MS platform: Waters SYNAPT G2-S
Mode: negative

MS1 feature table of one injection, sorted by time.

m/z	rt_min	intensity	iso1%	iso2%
173.871	13.59	8.8e2	-	-
265.827	13.59	8.3e2	-	-
149.994	13.59	7.7e2	-	-
184.876	13.59	6.1e2	-	-
186.876	13.59	5.5e2	-	-
261.852	13.59	5.2e2	-	-
238.579	13.59	4.9e2	-	-
224.061	13.67	9.0e2	-	-
134.865	13.67	8.0e2	-	-
166.911	13.67	5.9e2	-	-
394.890	13.67	3.8e2	-	-
258.915	13.67	3.7e2	-	-
311.833	13.67	3.6e2	-	-
398.865	13.67	2.6e2	-	-
263.864	13.73	1.1e3	-	-
149.908	13.73	8.9e2	-	-
291.882	13.73	8.5e2	-	-
294.829	13.73	8.1e2	-	-
482.810	13.73	7.9e2	-	-
323.855	13.73	7.9e2	-	-
217.861	13.73	6.6e2	-	-
233.930	13.73	4.9e2	-	-
148.900	13.73	4.5e2	-	-
459.830	13.73	4.4e2	-	-
359.870	13.73	4.4e2	-	-
162.933	13.73	3.3e2	-	-
178.978	13.73	2.9e2	-	-
260.861	13.73	2.8e2	-	-
375.841	13.73	2.7e2	-	-
498.779	13.73	2.6e2	-	-
489.829	13.73	2.5e2	-	-
369.859	13.73	2.4e2	-	-
162.982	13.73	2.3e2	-	-
136.862	13.73	2.2e2	-	-
686.771	13.73	2.2e2	-	-
563.722	13.73	2.0e2	-	-
165.903	13.73	1.9e2	-	-
134.062	13.73	1.8e2	-	-
473.762	13.73	1.7e2	-	-
667.724	13.73	1.6e2	-	-
371.883	13.73	1.4e2	-	-
469.786	13.73	1.2e2	-	-
135.902	13.78	8.0e2	-	-
218.868	13.78	7.4e2	-	-
605.754	13.78	6.4e2	-	-
185.884	13.78	5.6e2	-	-
278.853	13.78	5.5e2	-	-
556.814	13.78	5.3e2	-	-
428.792	13.78	5.2e2	-	-
241.899	13.78	5.2e2	-	-
443.828	13.78	5.0e2	-	-
418.844	13.78	4.8e2	-	-
326.903	13.78	4.6e2	-	-
582.773	13.78	3.9e2	-	-
422.820	13.78	3.9e2	-	-
285.908	13.78	3.5e2	-	-
203.904	13.78	3.2e2	-	-
149.928	13.78	3.2e2	-	-
137.900	13.78	2.9e2	-	-
153.920	13.78	2.5e2	-	-
221.838	13.78	2.2e2	-	-
225.869	13.78	2.2e2	-	-
422.841	13.78	1.9e2	-	-
190.873	13.78	1.8e2	-	-
501.861	13.78	1.8e2	-	-
495.844	13.78	1.7e2	-	-
452.809	13.78	1.7e2	-	-
591.720	13.78	1.6e2	-	-
492.803	13.86	9.4e2	-	-
143.935	13.86	6.5e2	-	-
117.936	13.86	5.4e2	-	-
237.908	13.86	5.0e2	-	-
354.834	13.86	4.9e2	-	-
225.898	13.86	4.8e2	-	-
229.876	13.86	4.6e2	-	-
307.889	13.86	4.5e2	-	-
395.779	13.86	4.4e2	-	-
595.697	13.86	3.6e2	-	-
245.895	13.86	3.6e2	-	-
279.856	13.86	3.5e2	-	-
247.894	13.86	3.3e2	-	-
456.786	13.86	3.2e2	-	-
388.802	13.86	3.1e2	-	-
197.903	13.86	3.1e2	-	-
618.784	13.86	3.0e2	-	-
576.755	13.86	2.9e2	-	-
531.754	13.86	2.7e2	-	-
543.788	13.86	2.4e2	-	-
250.839	13.86	2.3e2	-	-
227.895	13.86	2.2e2	-	-
215.868	13.86	2.2e2	-	-
206.851	13.86	2.1e2	-	-
318.880	13.86	1.9e2	-	-
266.833	13.86	1.8e2	-	-
488.828	13.92	1.0e3	-	-
167.918	13.92	9.5e2	-	-
427.857	13.92	4.8e2	-	-
495.744	13.92	3.4e2	-	-
272.882	13.92	3.3e2	-	-
550.798	13.92	3.3e2	-	-
574.757	13.92	3.0e2	-	-
410.784	13.92	2.9e2	-	-
506.770	13.92	2.8e2	-	-
187.881	13.92	2.3e2	-	-
241.909	13.92	1.9e2	-	-
776.637	13.92	1.9e2	-	-
303.847	13.92	1.4e2	-	-
161.926	14.00	7.7e2	-	-
211.908	14.00	7.1e2	-	-
271.874	14.00	6.3e2	-	-
443.863	14.00	6.1e2	-	-
196.915	14.00	4.0e2	-	-
421.841	14.00	3.9e2	-	-
227.885	14.00	3.6e2	-	-
459.836	14.00	2.4e2	-	-
102.942	14.00	1.3e2	-	-
329.872	14.06	8.5e2	26	-
163.941	14.06	7.0e2	-	-
205.934	14.06	3.0e2	-	-
511.849	14.06	2.4e2	-	-
240.903	14.13	9.4e2	-	-
206.972	14.13	5.5e2	-	-
427.860	14.13	3.8e2	-	-
650.761	14.13	2.1e2	-	-
329.837	14.13	1.7e2	-	-
395.862	14.13	1.2e2	-	-
321.857	14.19	2.4e2	-	-
245.875	14.19	2.3e2	-	-
226.876	14.19	2.3e2	-	-
273.864	14.25	2.8e2	-	-
248.899	14.25	2.6e2	-	-
357.864	14.25	1.5e2	-	-
197.892	14.25	1.3e2	-	-
326.905	14.38	1.8e2	-	-
529.786	14.46	1.2e2	-	-
358.833	14.52	1.5e2	-	-
449.822	14.60	1.6e2	-	-
237.872	14.65	1.3e2	-	-
254.924	14.71	5.1e2	-	-
